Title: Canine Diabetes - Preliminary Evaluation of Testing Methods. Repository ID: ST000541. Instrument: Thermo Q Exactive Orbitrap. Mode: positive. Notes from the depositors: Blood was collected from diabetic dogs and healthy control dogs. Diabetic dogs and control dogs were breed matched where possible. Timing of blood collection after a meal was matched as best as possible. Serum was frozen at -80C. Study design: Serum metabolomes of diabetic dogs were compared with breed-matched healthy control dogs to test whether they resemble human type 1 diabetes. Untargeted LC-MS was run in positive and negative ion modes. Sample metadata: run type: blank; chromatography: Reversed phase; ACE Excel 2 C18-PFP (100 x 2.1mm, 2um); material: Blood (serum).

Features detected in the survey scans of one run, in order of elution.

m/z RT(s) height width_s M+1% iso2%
311.1845 750 1.6e5 2 28 -
70.0125 751 2.8e5 3 - -
92.5031 751 1.5e5 1 - -
102.0632 751 1.2e5 3 - -
83.5168 751 1.1e5 3 - -
257.6190 751 3.4e5 2 26 -
773.4924 751 2.4e5 2 55 8
84.0637 751 5.2e5 4 - -
768.5369 751 3.3e5 2 44 14
236.1056 751 1.4e5 2 38 -
434.3114 751 1.2e5 2 - -
414.2146 751 1.1e5 3 17 -
751.5101 751 1.1e5 2 41 -
258.6169 751 9.8e4 2 46 -
423.2953 752 1.9e5 2 - -
405.2846 752 1.5e5 2 29 -
211.1688 752 9.7e4 15 - -
419.3008 752 1.5e5 3 36 -
97.0760 752 2.8e5 96 - -
89.0081 753 4.2e5 2 - -
92.5031 753 1.5e5 2 - -
111.0511 753 1.6e5 28 - -
70.9910 753 9.6e4 33 - -
111.1164 754 4.4e5 2 11 -
110.9908 754 1.4e5 2 - -
83.5168 754 1.1e5 1 - -
189.6065 754 9.6e4 2 39 -
82.0221 754 2.6e5 2 - -
217.1793 754 2.0e5 2 - -
129.1274 754 1.0e5 3 - -
84.0637 754 4.0e5 3 - -
70.0125 754 2.9e5 5 - -
193.1219 754 1.8e5 3 17 -
77.9985 754 1.1e5 3 - -
83.5168 754 1.2e5 2 - -
89.0081 755 4.4e5 1 - -
82.0220 755 2.5e5 1 - -
92.5031 756 1.6e5 2 - -
102.0628 756 1.2e5 2 - -
82.0220 756 2.7e5 1 - -
88.5089 756 1.0e5 4 - -
502.2920 756 1.2e5 3 33 -
89.0081 757 4.2e5 1 - -
82.0221 757 2.7e5 4 - -
263.1020 757 5.1e5 2 15 -
341.1463 757 4.3e5 2 17 -
202.0857 757 1.6e5 2 - -
110.9887 758 1.7e5 7 - -
598.4518 758 1.4e5 5 34 -
92.5031 758 1.4e5 3 - -
91.0084 758 1.9e5 22 - -
311.1256 758 9.1e4 3 - -
70.0125 760 2.8e5 6 - -
92.5031 760 1.4e5 1 - -
77.9985 760 9.8e4 2 - -
290.2083 760 3.7e5 2 19 -
335.2185 760 1.1e5 3 - -
89.0081 760 4.7e5 3 - -
268.2264 760 2.8e5 2 19 -
90.9767 760 1.5e5 210 - -
288.2890 760 1.3e5 2 - -
90.0085 760 1.2e5 9 - -
70.9910 760 1.1e5 6 - -
73.5316 760 9.0e4 29 - -
217.1037 760 1.7e5 2 27 -
84.0637 761 3.7e5 8 - -
180.1015 761 5.3e5 2 12 -
88.5089 761 1.1e5 8 - -
89.0081 761 4.3e5 1 - -
299.2573 761 1.6e5 3 25 -
317.2676 762 1.1e5 2 - -
219.1374 762 9.5e4 2 - -
219.1949 762 1.8e5 3 16 -
92.5032 762 1.6e5 2 - -
236.2213 762 1.4e5 2 - -
244.2265 762 1.9e5 2 - -
77.9985 763 1.2e5 7 - -
92.5031 763 1.4e5 1 - -
83.5168 763 1.1e5 10 - -
82.0221 764 2.5e5 4 - -
89.0081 764 4.9e5 2 - -
111.0545 764 9.5e4 6 - -
70.0125 765 2.5e5 2 - -
92.5031 765 1.7e5 5 - -
187.5846 765 8.9e4 2 - -
91.0083 765 2.0e5 3 - -
225.1480 765 1.1e5 3 - -
437.1924 765 3.0e5 3 29 -
197.1531 765 1.8e5 3 - -
228.6116 765 1.0e5 2 28 -
415.2111 766 1.3e5 3 27 -
432.2367 766 1.1e5 2 28 -
433.1623 766 1.0e5 2 23 41
219.1375 766 1.4e5 2 - -
228.1238 766 1.1e5 2 - -
299.2572 766 2.8e5 2 18 -
281.2468 766 2.1e5 3 21 -
110.9886 766 1.9e5 2 - -
102.0058 766 1.4e5 3 - -
70.0124 767 2.3e5 1 - -
89.0081 767 4.7e5 2 - -
82.0221 767 2.3e5 3 - -
219.1738 767 1.5e5 2 11 -
197.5364 767 1.8e5 2 33 -
91.0083 768 1.9e5 2 - -
183.1740 769 1.3e5 5 - -
110.9897 769 1.9e5 3 - -
92.5031 769 1.8e5 1 - -
92.5031 770 1.8e5 4 - -
102.0648 770 8.7e4 4 - -
70.9910 770 1.2e5 20 - -
83.5168 770 9.1e4 2 - -
214.2524 770 1.4e5 3 - -
227.2000 771 2.0e5 3 - -
249.1819 771 1.4e5 2 - -
91.0084 771 2.0e5 3 - -
70.0125 771 2.3e5 3 - -
89.0081 772 5.0e5 2 - -
110.9896 772 1.8e5 2 - -
227.1636 772 9.5e4 4 - -
440.3573 772 1.5e5 3 - -
70.0125 772 2.3e5 2 - -
143.1063 772 9.8e4 7 - -
251.1635 773 2.3e5 2 17 -
102.0080 773 1.2e5 2 - -
294.2632 773 2.4e5 2 18 -
277.2365 773 1.8e5 3 17 -
89.0081 774 5.6e5 3 - -
299.2185 774 2.5e5 2 - -
91.0055 774 1.0e5 11 - -
70.0125 774 2.3e5 3 - -
82.0221 774 2.3e5 14 - -
91.0084 774 2.3e5 3 - -
92.5031 774 1.8e5 2 - -
401.2867 774 9.4e4 3 - -
528.4098 775 1.2e5 5 - -
110.9906 775 1.9e5 1 - -
265.1791 776 1.4e5 2 - -
484.3838 776 2.4e5 5 28 -
263.2362 776 9.8e4 2 - -
83.5168 776 9.6e4 26 - -
228.1238 777 6.8e5 2 23 -
219.1375 777 6.6e5 2 29 -
317.2678 777 5.9e5 2 19 -
185.1532 777 3.1e5 6 - -
229.1214 777 2.5e5 2 29 -
339.2498 777 2.5e5 2 22 -
227.1237 777 2.0e5 2 20 -
110.9879 777 1.7e5 2 - -
230.2472 777 1.2e5 3 - -
226.6252 777 9.3e4 2 - -
122.0710 777 8.7e4 101 - -
255.1924 777 4.2e5 2 15 -
233.2105 777 2.7e5 2 19 -
92.5031 778 1.8e5 3 - -
357.2603 778 1.2e5 4 - -
91.0084 779 2.6e5 5 - -
89.0081 779 5.6e5 1 - -
88.5089 779 1.1e5 15 - -
233.1895 779 4.1e5 2 18 -
313.2343 779 1.9e5 4 - -
291.2522 779 1.2e5 3 20 -
440.3575 780 3.6e5 6 26 -
102.0062 780 1.2e5 2 - -
91.0082 780 2.2e5 1 - -
92.5032 780 2.1e5 3 - -
110.9900 780 2.1e5 2 - -
250.1180 780 6.1e5 2 14 -
227.2001 780 1.1e5 3 - -
84.0637 780 4.6e5 23 - -
97.5144 780 2.4e5 117 - -
89.0081 781 5.7e5 1 - -
112.0497 781 9.0e4 6 - -
110.9872 781 1.2e5 1 - -
89.0081 781 5.1e5 1 - -
259.1897 782 2.7e5 2 17 -
91.0082 782 2.5e5 1 - -
92.5032 783 1.8e5 3 - -
396.3311 783 4.8e5 5 23 6
197.1896 783 2.0e5 10 16 -
401.2864 783 1.6e5 10 - -
88.5089 783 8.9e4 3 - -
99.0138 784 2.1e5 49 - -
102.0067 784 9.9e4 3 - -
110.9899 784 2.1e5 6 - -
70.9910 784 1.4e5 5 - -
528.4093 785 8.8e4 3 - -
357.2602 786 2.9e5 5 19 -
91.0083 786 2.8e5 3 - -
335.2781 786 2.6e5 5 24 -
70.0125 786 2.4e5 8 - -
185.6263 786 1.0e5 38 - -
352.3048 786 5.0e5 6 23 -
213.1843 786 1.5e5 4 11 -
217.1218 787 1.3e5 5 - -
113.9632 787 1.0e5 128 - -
197.1532 788 2.5e5 3 12 -
208.0984 788 9.8e4 2 - -
308.2787 788 4.2e5 6 18 -
295.1896 788 3.9e5 3 21 -
